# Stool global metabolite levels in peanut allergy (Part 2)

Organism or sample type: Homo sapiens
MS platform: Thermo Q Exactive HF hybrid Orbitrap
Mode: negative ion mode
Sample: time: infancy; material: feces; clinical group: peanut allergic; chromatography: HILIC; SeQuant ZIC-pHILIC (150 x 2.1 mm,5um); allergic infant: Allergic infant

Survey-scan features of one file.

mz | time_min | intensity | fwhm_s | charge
228.9316 | 2.47 | 2.4e5 | 145 | -
184.9675 | 2.47 | 1.4e5 | 134 | -
93.0003 | 2.58 | 4.7e4 | 147 | -
103.9980 | 2.60 | 6.9e4 | 127 | 1
74.9897 | 2.60 | 6.2e4 | 35 | -
463.2650 | 2.67 | 4.7e4 | 14 | 2
481.2995 | 2.72 | 3.6e5 | 16 | 1
80.0107 | 2.74 | 8.4e4 | 39 | -
309.1452 | 2.74 | 5.7e4 | 15 | -
311.2956 | 2.77 | 9.4e4 | 13 | -
116.0708 | 2.77 | 5.9e4 | 21 | -
280.1245 | 2.79 | 3.7e5 | 15 | 2
339.2000 | 2.79 | 3.0e5 | 15 | 1
286.1063 | 2.79 | 7.1e4 | 15 | -
289.1200 | 2.79 | 6.2e4 | 16 | 2
339.3266 | 2.79 | 5.2e4 | 16 | -
289.1300 | 2.82 | 2.7e5 | 14 | 2
316.1348 | 2.82 | 1.4e5 | 15 | -
497.2946 | 2.82 | 1.3e5 | 12 | 1
308.1378 | 2.82 | 1.0e5 | 16 | 2
309.2799 | 2.82 | 9.9e4 | 15 | -
315.6065 | 2.82 | 9.7e4 | 9 | 2
295.2644 | 2.82 | 9.3e4 | 12 | 1
307.1300 | 2.82 | 9.1e4 | 15 | -
381.1954 | 2.82 | 9.0e4 | 11 | -
557.3155 | 2.82 | 8.5e4 | 15 | 1
310.1349 | 2.82 | 8.4e4 | 9 | -
395.1897 | 2.82 | 7.9e4 | 15 | -
281.1321 | 2.82 | 7.9e4 | 18 | 2
327.2329 | 2.82 | 7.2e4 | 18 | -
309.1533 | 2.82 | 7.2e4 | 14 | -
373.1688 | 2.82 | 6.4e4 | 10 | -
299.6300 | 2.82 | 6.3e4 | 13 | -
255.1576 | 2.82 | 5.8e4 | 7 | -
371.1165 | 2.82 | 5.5e4 | 7 | -
488.1385 | 2.82 | 5.1e4 | 10 | -
279.1170 | 2.82 | 4.9e4 | 9 | -
129.0914 | 2.82 | 4.7e4 | 37 | -
359.1534 | 2.82 | 4.7e4 | 12 | -
391.0859 | 2.84 | 2.8e5 | 12 | 1
300.6377 | 2.84 | 2.0e5 | 14 | 2
269.2489 | 2.84 | 1.2e5 | 14 | 1
283.1373 | 2.84 | 1.2e5 | 11 | -
317.1425 | 2.84 | 9.1e4 | 18 | 2
292.6220 | 2.84 | 9.0e4 | 12 | 2
253.2174 | 2.84 | 8.0e4 | 18 | -
321.1743 | 2.84 | 7.4e4 | 14 | -
303.2330 | 2.84 | 7.2e4 | 14 | 1
293.6296 | 2.84 | 5.9e4 | 13 | -
455.1386 | 2.84 | 5.3e4 | 15 | -
111.0191 | 2.84 | 5.3e4 | 8 | -
123.9013 | 2.84 | 4.8e4 | 52 | -
305.2487 | 2.84 | 4.7e4 | 12 | -
294.1039 | 2.87 | 1.5e5 | 15 | 2
397.2055 | 2.87 | 1.4e5 | 13 | 1
295.1373 | 2.87 | 1.1e5 | 11 | -
367.1587 | 2.87 | 1.0e5 | 12 | -
573.3103 | 2.87 | 9.1e4 | 12 | 1
315.1273 | 2.87 | 8.8e4 | 17 | 2
301.6093 | 2.87 | 8.1e4 | 20 | -
281.1221 | 2.87 | 6.4e4 | 13 | -
273.0804 | 2.87 | 6.4e4 | 13 | -
255.3069 | 2.87 | 6.2e4 | 17 | -
571.2945 | 2.87 | 5.9e4 | 23 | 1
301.1302 | 2.87 | 5.2e4 | 9 | -
326.3065 | 2.87 | 5.0e4 | 15 | -
473.1855 | 2.87 | 4.9e4 | 13 | -
335.0232 | 2.87 | 4.7e4 | 13 | -
286.6221 | 2.90 | 1.4e5 | 14 | 2
308.6171 | 2.90 | 9.7e4 | 12 | 2
267.2329 | 2.90 | 5.8e4 | 12 | -
305.1756 | 2.90 | 4.9e4 | 22 | -
423.1485 | 2.92 | 3.4e5 | 12 | 1
297.2437 | 2.92 | 2.2e5 | 13 | 1
291.1249 | 2.92 | 2.1e5 | 15 | 2
277.1456 | 2.92 | 1.8e5 | 14 | 2
300.3502 | 2.92 | 1.5e5 | 12 | -
280.6124 | 2.92 | 1.3e5 | 14 | 2
374.2447 | 2.92 | 1.2e5 | 15 | -
325.1404 | 2.92 | 1.1e5 | 12 | 2
511.2734 | 2.92 | 1.0e5 | 18 | 1
527.2689 | 2.92 | 9.7e4 | 18 | 1
267.6146 | 2.92 | 8.5e4 | 14 | -
284.6336 | 2.92 | 8.5e4 | 10 | -
292.1331 | 2.92 | 7.9e4 | 22 | -
481.1941 | 2.92 | 7.8e4 | 15 | -
298.2752 | 2.92 | 7.0e4 | 15 | -
327.1542 | 2.92 | 6.7e4 | 17 | -
318.1322 | 2.92 | 5.9e4 | 11 | -
571.3310 | 2.92 | 5.5e4 | 13 | -
657.3316 | 2.92 | 5.2e4 | 14 | -
252.0931 | 2.92 | 5.1e4 | 15 | -
324.1324 | 2.92 | 5.0e4 | 18 | -
307.0284 | 2.95 | 3.1e5 | 14 | 1
227.2015 | 2.95 | 3.0e5 | 13 | 1
323.0231 | 2.95 | 2.8e5 | 12 | 1
299.2594 | 2.95 | 2.1e5 | 15 | 1
303.1091 | 2.95 | 2.0e5 | 23 | -
308.6350 | 2.95 | 2.0e5 | 18 | 2
249.1149 | 2.95 | 1.6e5 | 15 | 2
278.6064 | 2.95 | 1.3e5 | 17 | 2
271.2282 | 2.95 | 1.0e5 | 15 | -
426.1957 | 2.95 | 9.9e4 | 15 | 1
309.1711 | 2.95 | 9.0e4 | 14 | -
302.1014 | 2.95 | 8.4e4 | 15 | -
295.2279 | 2.95 | 7.1e4 | 12 | -
277.0177 | 2.95 | 6.1e4 | 9 | -
297.1177 | 2.95 | 5.9e4 | 17 | -
329.1597 | 2.95 | 5.7e4 | 9 | 2
425.1643 | 2.95 | 5.6e4 | 18 | -
307.6270 | 2.95 | 5.3e4 | 15 | -
352.0860 | 2.95 | 5.1e4 | 14 | -
274.1064 | 2.95 | 4.7e4 | 14 | -
310.6227 | 2.95 | 4.7e4 | 16 | -
442.1907 | 2.97 | 1.5e5 | 15 | 1
277.6258 | 2.97 | 1.5e5 | 11 | -
437.0911 | 2.97 | 1.3e5 | 14 | 1
256.1231 | 2.97 | 1.2e5 | 17 | -
349.1658 | 2.97 | 9.8e4 | 14 | -
256.1410 | 2.97 | 6.7e4 | 23 | -
227.6114 | 2.97 | 6.3e4 | 15 | -
277.5985 | 2.97 | 5.8e4 | 15 | -
269.1396 | 2.97 | 5.3e4 | 35 | -
88.0395 | 2.97 | 5.1e4 | 14 | -
233.0852 | 2.97 | 5.1e4 | 7 | -
294.1676 | 2.97 | 5.1e4 | 12 | -
239.1199 | 2.97 | 4.9e4 | 14 | -
317.6220 | 2.97 | 4.7e4 | 21 | -
529.2844 | 3.00 | 2.5e5 | 16 | 1
385.1660 | 3.00 | 2.3e5 | 14 | 1
239.0754 | 3.00 | 9.8e4 | 16 | 2
358.1718 | 3.00 | 5.2e4 | 17 | -
357.1832 | 3.00 | 5.0e4 | 14 | -
239.0853 | 3.02 | 3.2e5 | 14 | 2
453.2318 | 3.02 | 2.6e5 | 15 | 1
313.2387 | 3.02 | 1.9e5 | 15 | 1
254.6230 | 3.02 | 1.8e5 | 15 | 2
333.1824 | 3.02 | 1.4e5 | 14 | -
254.1252 | 3.02 | 9.9e4 | 18 | -
524.2994 | 3.02 | 8.3e4 | 16 | -
315.2541 | 3.02 | 8.2e4 | 18 | -
292.1517 | 3.02 | 7.9e4 | 24 | -
429.1559 | 3.02 | 5.9e4 | 14 | -
116.0709 | 3.02 | 5.1e4 | 26 | -
278.0459 | 3.02 | 5.0e4 | 14 | -
227.1101 | 3.04 | 2.2e5 | 15 | -
265.1081 | 3.04 | 2.0e5 | 15 | -
233.1200 | 3.04 | 1.2e5 | 17 | 2
285.6455 | 3.04 | 1.1e5 | 18 | -
259.5805 | 3.04 | 1.1e5 | 14 | -
415.2163 | 3.04 | 9.8e4 | 17 | -
130.0867 | 3.04 | 6.4e4 | 8 | -
311.1861 | 3.04 | 5.6e4 | 14 | -
423.1122 | 3.04 | 5.2e4 | 15 | -
311.2229 | 3.04 | 4.7e4 | 20 | -
420.2143 | 3.07 | 3.4e5 | 12 | 1
267.1083 | 3.07 | 2.8e5 | 17 | 1
261.0806 | 3.07 | 7.0e4 | 21 | -
515.2686 | 3.07 | 6.9e4 | 20 | -
277.0755 | 3.07 | 6.9e4 | 12 | -
284.1541 | 3.07 | 6.7e4 | 26 | -
204.0817 | 3.07 | 5.7e4 | 12 | -
226.0502 | 3.07 | 5.4e4 | 17 | -
335.1864 | 3.07 | 5.1e4 | 15 | -
250.1124 | 3.07 | 4.8e4 | 12 | -
393.1016 | 3.10 | 2.1e5 | 17 | 1
206.0781 | 3.10 | 1.6e5 | 15 | 2
106.0402 | 3.10 | 1.4e5 | 12 | -
404.1830 | 3.10 | 1.4e5 | 15 | 1
224.0964 | 3.10 | 1.3e5 | 16 | 2
372.1929 | 3.10 | 1.0e5 | 20 | -
335.1514 | 3.10 | 9.7e4 | 37 | -
267.6044 | 3.10 | 9.2e4 | 16 | -
298.1248 | 3.10 | 8.3e4 | 18 | -
293.1405 | 3.10 | 8.2e4 | 24 | -
310.6142 | 3.10 | 7.8e4 | 14 | -
458.0915 | 3.10 | 6.4e4 | 14 | -
300.1491 | 3.10 | 6.2e4 | 23 | -
303.6106 | 3.10 | 5.9e4 | 27 | -
265.5988 | 3.10 | 5.9e4 | 11 | -
360.9948 | 3.10 | 5.4e4 | 14 | -
286.0909 | 3.10 | 5.2e4 | 15 | -
263.0233 | 3.10 | 5.1e4 | 12 | -
253.1446 | 3.10 | 5.1e4 | 28 | -
441.1589 | 3.10 | 5.0e4 | 20 | -
319.1663 | 3.12 | 3.7e5 | 14 | 1
351.0183 | 3.12 | 2.6e5 | 15 | 1
298.1450 | 3.12 | 1.7e5 | 17 | -
247.0728 | 3.12 | 1.5e5 | 29 | 2
232.0775 | 3.12 | 1.2e5 | 17 | 2
359.0267 | 3.12 | 1.1e5 | 14 | -
281.5753 | 3.12 | 8.8e4 | 13 | -
331.2493 | 3.12 | 7.8e4 | 18 | -
253.5622 | 3.12 | 7.7e4 | 12 | -
232.1119 | 3.12 | 6.2e4 | 20 | -
409.0963 | 3.12 | 6.1e4 | 14 | -
287.0962 | 3.12 | 5.4e4 | 18 | -
545.2793 | 3.15 | 7.7e4 | 30 | -
304.1171 | 3.17 | 2.3e5 | 24 | -
165.0916 | 3.17 | 6.7e4 | 16 | -
